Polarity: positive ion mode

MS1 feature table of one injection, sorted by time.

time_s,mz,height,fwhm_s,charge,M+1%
506,115.976,6.4e0,3,-,-
506,130.012,1.4e1,5,-,-
508,113.025,1.1e1,4,-,-
508,140.970,1.2e1,7,-,-
508,165.988,7.1e0,3,-,-
509,110.520,1.3e1,3,-,-
509,126.965,1.2e1,3,-,-
509,154.991,3.5e1,8,-,-
510,141.964,7.6e1,9,-,-
510,169.983,2.2e1,4,-,-
510,113.967,4.8e1,15,-,-
511,128.953,4.0e1,7,-,-
511,137.966,4.1e0,4,-,-
511,130.969,1.0e2,21,-,-
511,158.007,3.1e1,5,-,-
511,111.956,7.1e0,6,-,-
511,144.996,5.1e0,2,-,-
512,186.959,1.0e2,5,-,-
512,147.963,1.1e1,4,-,-
512,130.014,9.5e0,5,-,-
513,184.983,4.4e1,10,-,-
513,154.990,2.7e1,5,-,-
513,182.981,4.3e1,5,-,-
513,266.087,5.1e0,4,-,-
514,282.906,1.2e1,5,-,-
514,101.073,9.1e0,4,-,-
514,112.015,9.5e1,7,-,-
514,102.030,1.0e1,4,-,-
515,159.970,2.6e1,8,-,-
515,156.973,2.9e1,7,-,-
517,113.020,1.6e1,8,-,-
517,149.945,1.1e1,4,-,-
517,139.015,1.0e1,4,-,-
518,100.514,2.4e1,4,-,-
518,139.985,2.1e1,4,-,-
519,141.966,6.0e1,3,-,-
519,186.958,1.1e2,7,-,-
520,112.019,7.5e1,4,-,-
520,110.020,5.7e1,17,-,-
520,112.533,1.0e1,4,-,-
520,187.975,7.1e0,6,-,-
520,144.974,5.2e0,6,-,-
521,128.961,4.2e1,3,-,-
522,110.519,9.7e0,5,-,-
522,265.103,3.8e1,6,-,-
522,101.087,6.1e0,3,-,-
522,114.968,5.9e0,3,-,-
523,141.962,6.0e1,6,-,-
523,100.509,2.6e1,10,-,-
523,256.921,5.1e0,9,-,-
524,113.966,4.4e1,3,-,-
525,200.005,1.6e1,6,-,-
526,102.014,1.3e1,4,-,-
527,114.025,8.1e0,4,-,-
527,274.267,8.1e0,4,-,-
528,129.037,6.3e0,4,-,-
528,102.096,6.1e0,5,-,-
528,111.521,3.2e1,13,-,-
528,156.974,3.0e1,5,-,-
528,172.980,2.4e1,5,-,-
529,149.961,1.7e1,5,-,-
529,140.954,1.1e1,3,-,-
529,157.034,7.1e0,6,-,-
530,158.004,3.2e1,6,-,-
530,139.996,1.4e1,2,-,-
530,113.023,1.2e1,5,-,-
530,126.969,9.1e0,4,-,-
531,169.981,1.7e1,4,-,-
531,143.977,1.4e1,4,-,-
531,110.517,1.1e1,5,-,-
531,112.520,1.6e1,5,-,-
532,130.970,1.0e2,10,-,-
532,186.958,1.0e2,4,-,-
532,184.980,4.1e1,5,-,-
533,102.033,1.3e1,4,-,-
533,151.956,5.1e0,4,-,-
534,258.889,1.6e1,2,-,-
535,139.982,1.2e1,6,-,-
535,102.514,4.8e0,6,-,-
536,141.965,6.3e1,11,-,-
536,100.508,2.7e1,15,-,-
536,131.978,5.9e0,5,-,-
536,128.956,4.8e1,8,-,-
536,102.016,1.7e1,6,-,-
537,130.011,1.7e1,6,-,-
538,188.950,4.1e0,6,-,-
538,110.021,6.0e1,16,-,-
539,139.036,7.1e0,4,-,-
540,182.981,3.2e1,4,-,-
540,110.527,1.1e1,4,-,-
541,171.995,2.3e1,3,-,-
541,455.262,5.1e0,4,-,-
542,155.992,5.8e0,3,-,-
542,121.068,4.7e1,6,-,-
542,491.100,7.1e0,4,-,-
543,187.964,1.3e1,3,-,-
543,102.091,6.1e0,4,-,-
543,288.290,1.7e1,6,-,-
544,145.965,1.2e1,5,-,-
544,795.342,9.9e1,13,-,-
544,121.064,3.9e1,7,-,-
544,111.520,2.7e1,5,-,-
544,159.963,2.5e1,8,-,-
544,488.247,2.3e1,5,-,-
545,467.213,5.2e1,4,-,-
545,113.965,4.1e1,14,-,-
545,156.969,2.2e1,6,-,-
545,129.049,1.3e1,5,-,-
546,405.199,1.7e1,4,-,-
546,102.030,1.2e1,6,-,-
546,110.020,5.0e1,5,-,-
546,105.072,4.9e1,12,-,-
546,156.975,2.7e1,5,-,-
546,425.137,2.3e1,5,-,-
547,130.972,9.6e1,4,-,-
547,420.209,6.5e0,5,-,-
548,112.518,1.6e1,4,-,-
548,419.220,6.5e1,10,-,-
548,171.993,2.3e1,3,-,-
549,100.511,2.5e1,11,-,-
549,404.212,7.3e1,5,-,-
551,186.956,6.3e1,4,-,-
551,790.376,2.8e1,4,-,-
552,130.971,8.6e1,9,-,-
552,171.996,2.4e1,4,-,-
552,791.360,2.1e1,3,-,-
552,144.987,9.1e0,6,-,-
553,143.958,2.2e1,6,-,-
554,145.951,1.1e1,4,-,-
554,102.031,1.4e1,5,-,-
554,126.967,6.9e0,6,-,-
554,234.944,5.2e0,4,-,-
555,112.962,7.9e0,4,-,-
555,113.017,1.7e1,5,-,-
555,223.992,1.1e1,4,-,-
556,112.017,1.0e2,23,-,-
556,144.983,9.0e0,5,-,-
556,286.863,7.1e0,3,-,-
557,243.882,7.1e0,7,-,-
557,113.966,4.0e1,9,-,-
558,139.024,1.3e1,3,-,-
558,187.964,1.2e1,7,-,-
558,102.090,8.1e0,5,-,-
559,126.973,6.1e0,5,-,-
559,158.009,3.1e1,6,-,-
559,111.970,8.1e0,5,-,-
559,155.993,5.1e0,4,-,-
560,186.961,1.0e2,10,-,-
560,239.901,6.1e0,3,-,-
561,130.021,1.0e1,4,-,-
562,141.956,3.8e1,4,-,-
562,159.965,2.8e1,5,-,-
563,113.016,1.2e1,3,-,-
563,130.001,1.2e1,5,-,-
563,169.985,2.7e1,3,-,-
564,154.993,2.7e1,3,-,-
565,117.958,5.2e0,3,-,-
566,158.010,3.5e1,4,-,-
567,160.969,6.1e0,5,-,-
567,286.905,5.1e0,5,-,-
567,113.965,4.0e1,4,-,-
568,110.020,6.7e1,54,-,-
569,186.964,1.0e2,6,-,-
569,112.015,9.7e1,4,-,-
569,282.893,7.1e0,3,-,-
569,109.524,5.1e0,6,-,-
569,159.962,3.7e1,5,-,-
569,100.007,6.0e0,7,-,-
570,111.520,2.9e1,4,-,-
570,111.975,1.6e1,4,-,-
570,110.524,1.0e1,4,-,-
570,102.027,1.3e1,4,-,-
571,130.969,8.8e1,21,-,-
571,101.504,4.1e0,4,-,-
571,126.973,1.0e1,3,-,-
571,117.938,7.1e0,4,-,-
572,112.523,1.8e1,8,-,-
572,100.511,3.2e1,10,-,-
572,139.986,1.9e1,5,-,-
574,141.002,9.3e0,4,-,-
574,275.873,7.1e0,3,-,-
574,128.957,4.4e1,5,-,-
574,171.994,2.6e1,4,-,-
574,139.991,1.8e1,3,-,-
575,154.994,2.6e1,9,-,-
575,139.022,1.2e1,4,-,-
575,202.964,4.3e0,6,-,-
575,113.971,4.1e1,6,-,-
575,111.523,3.4e1,13,-,-
575,159.967,2.7e1,5,-,-
575,172.984,2.1e1,4,-,-
575,244.860,4.1e0,5,-,-
576,141.964,6.3e1,5,-,-
576,115.969,1.3e1,5,-,-
576,101.040,9.1e0,7,-,-
577,129.996,1.2e1,5,-,-
577,101.067,1.1e1,4,-,-
577,114.967,9.1e0,4,-,-
578,236.959,1.6e1,6,-,-
578,187.968,1.0e1,4,-,-
